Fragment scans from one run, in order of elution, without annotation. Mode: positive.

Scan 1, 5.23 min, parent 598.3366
MZ, intensity
81.0703, 2.3
95.0853, 2.7
131.1693, 2.3
147.1181, 2.4
162.0549, 100.0
190.0497, 39.4
208.0604, 72.3
219.0995, 2.2
251.8942, 2.1
324.9370, 2.1

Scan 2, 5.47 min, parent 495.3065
MZ, intensity
67.0549, 9.1
89.1130, 4.5
95.0853, 6.7
144.0018, 5.6
159.1174, 6.3
281.8199, 6.2
392.8882, 5.4
396.1594, 5.2
410.8611, 5.5
410.9266, 5.5
427.1987, 6.2
428.8431, 5.5
439.5165, 6.6
441.3363, 11.2
495.3079, 100.0

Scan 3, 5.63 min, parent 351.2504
MZ, intensity
50.9647, 2.1
55.0549, 2.4
57.0645, 2.4
71.0857, 3.4
81.0701, 5.1
95.0854, 3.3
97.0939, 2.7
121.1001, 2.8
135.1161, 3.9
224.9652, 3.5
241.1931, 3.0
336.1134, 2.7
351.2509, 100.0

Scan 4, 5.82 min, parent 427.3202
MZ, intensity
81.0700, 47.6
95.0854, 90.5
107.0855, 83.3
109.1011, 70.9
119.0855, 85.3
121.1009, 100.0
133.1012, 65.9
135.1168, 59.1
147.1167, 69.0
149.0958, 61.7
149.1326, 83.4
159.1168, 62.7
161.1323, 62.8
173.1324, 71.2
175.1480, 82.4
189.1636, 65.5
409.3073, 74.2
427.3146, 80.6

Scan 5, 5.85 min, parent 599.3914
MZ, intensity
51.9604, 4.4
52.9199, 5.3
57.9171, 4.0
63.9803, 5.0
65.9005, 4.8
100.9314, 5.8
112.0815, 5.0
156.8936, 5.4
173.0419, 20.1
397.1964, 5.9
599.3914, 100.0

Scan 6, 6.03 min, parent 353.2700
MZ, intensity
67.0547, 7.5
71.0860, 6.3
81.0699, 6.8
93.0698, 9.5
95.0853, 15.4
97.1007, 6.0
212.0014, 6.3
237.9946, 6.4
261.7563, 6.2
353.2650, 100.0

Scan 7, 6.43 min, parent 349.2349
MZ, intensity
58.9375, 5.5
69.0702, 7.8
95.0851, 10.1
107.0852, 8.0
176.0841, 7.3
324.6940, 9.1
349.2338, 100.0

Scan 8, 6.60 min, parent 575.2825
MZ, intensity
142.9385, 6.5
151.0339, 1.2
195.0603, 1.6
239.0863, 2.8
265.1017, 1.3
455.3335, 17.5
456.3406, 1.9
495.3262, 3.5
575.2830, 100.0

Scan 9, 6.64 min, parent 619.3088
MZ, intensity
142.9385, 4.1
151.0337, 1.5
239.0861, 3.4
265.1018, 1.3
341.7671, 0.8
436.0786, 0.8
482.2844, 0.8
499.3600, 20.5
500.3659, 1.5
539.3532, 1.3
561.3075, 0.9
619.3092, 100.0

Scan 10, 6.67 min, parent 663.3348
MZ, intensity
70.0657, 3.5
86.9869, 3.0
164.1408, 3.2
279.8597, 3.8
431.4061, 3.7
543.3803, 22.1
632.3344, 3.3
663.3353, 100.0

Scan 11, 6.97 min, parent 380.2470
MZ, intensity
95.0858, 2.6
321.2098, 53.6
322.2140, 2.6
336.1717, 2.2
338.1860, 8.5
339.2203, 100.0
340.2253, 8.9
357.2314, 47.8
375.2432, 3.3

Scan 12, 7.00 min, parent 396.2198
MZ, intensity
65.9838, 3.3
81.0701, 4.8
95.0853, 5.4
119.0859, 3.8
142.9771, 3.8
177.1228, 4.5
333.1524, 7.3
335.1664, 31.2
337.1821, 100.0
338.1867, 7.9
355.1917, 58.1
356.1962, 5.8

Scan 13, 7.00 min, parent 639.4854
MZ, intensity
66.9044, 5.1
72.0008, 6.5
203.0245, 5.3
250.3007, 5.9
321.2109, 50.9
339.2206, 100.0
357.2321, 78.1
375.3919, 7.1
520.3511, 9.2
639.4850, 23.5

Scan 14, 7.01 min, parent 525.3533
MZ, intensity
50.9083, 5.6
104.1071, 13.4
107.9456, 7.3
184.0735, 39.9
402.8915, 7.2
522.6387, 7.2
525.3579, 100.0

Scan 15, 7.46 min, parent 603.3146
MZ, intensity
52.9990, 1.0
119.0863, 1.6
142.9388, 7.1
477.1505, 1.7
483.3650, 22.9
523.3563, 2.3
603.3145, 100.0

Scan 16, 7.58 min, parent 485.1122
MZ, intensity
147.0422, 2.9
196.0133, 2.9
253.3051, 3.1
485.1123, 100.0

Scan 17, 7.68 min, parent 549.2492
MZ, intensity
67.0231, 4.4
493.2580, 9.2
498.5577, 4.9
521.2534, 22.2
549.2485, 100.0

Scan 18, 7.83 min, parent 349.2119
MZ, intensity
81.0699, 1.6
98.8762, 1.8
111.9646, 1.8
211.8109, 2.5
292.7677, 2.3
349.2114, 100.0

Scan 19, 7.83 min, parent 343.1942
MZ, intensity
56.0595, 1.9
56.9653, 4.4
71.9522, 2.9
148.0775, 3.0
243.0795, 2.9
258.7260, 2.7
286.2339, 2.7
307.9519, 3.1
343.1942, 100.0

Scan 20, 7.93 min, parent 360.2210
MZ, intensity
56.9653, 2.4
91.0541, 3.4
319.1943, 100.0
319.2299, 3.9
320.1988, 10.1
337.2047, 92.2
338.2097, 8.2
341.2117, 2.9
360.2220, 3.1

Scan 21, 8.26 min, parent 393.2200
MZ, intensity
72.9375, 2.5
307.1357, 15.5
309.1503, 27.4
311.1659, 20.4
325.1459, 2.8
327.1614, 15.9
329.1771, 100.0
330.1799, 13.5
347.1882, 35.3
348.1915, 4.9
352.1942, 5.3
365.2013, 2.5

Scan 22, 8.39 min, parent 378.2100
MZ, intensity
70.9585, 4.2
72.9377, 10.8
90.9481, 4.0
237.0579, 4.2
257.0841, 2.4
331.1346, 3.2
333.1513, 15.1
335.1662, 62.6
335.2013, 3.1
336.1718, 3.1
337.1822, 100.0
338.1855, 7.2
353.1784, 9.7
355.1932, 98.7
356.1975, 7.3
378.2098, 8.7

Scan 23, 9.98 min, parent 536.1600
MZ, intensity
73.0470, 11.2
91.0573, 21.9
149.0448, 17.3
167.0554, 41.6
168.0547, 2.4
221.0840, 2.5
223.0637, 5.1
225.0430, 5.0
239.0947, 9.4
281.0503, 10.5
283.0295, 6.1
299.0611, 100.0
300.0616, 10.0
344.9763, 12.8
359.0287, 8.0
415.0362, 9.4

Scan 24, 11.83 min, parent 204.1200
MZ, intensity
72.9373, 6.8
90.9477, 3.0
112.9667, 7.8
113.9637, 100.0
122.0713, 3.2
130.9773, 3.0
131.9742, 40.9
154.9903, 10.7
163.0979, 3.9
187.0983, 3.4

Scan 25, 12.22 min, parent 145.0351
MZ, intensity
62.9294, 5.7
84.9598, 16.2
97.0076, 8.9
102.9703, 2.8
103.9553, 3.1
104.0085, 2.4
121.9661, 33.3
122.0192, 100.0

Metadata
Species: Mus musculus
Acquired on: Q Exactive
Preparation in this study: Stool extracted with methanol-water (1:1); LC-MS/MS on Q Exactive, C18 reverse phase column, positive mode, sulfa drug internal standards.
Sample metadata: extract: methanol-water (1:1); sleep: ad libitum; latitude and longitude as deposited: 42.06 N, 87.67 W; time: post stress; treatment: MV; strain: C57BL/6N; material: stool; method: C18 reverse phase, positive mode, Q Exactive
Study: ONR Primary - Stool
MassIVE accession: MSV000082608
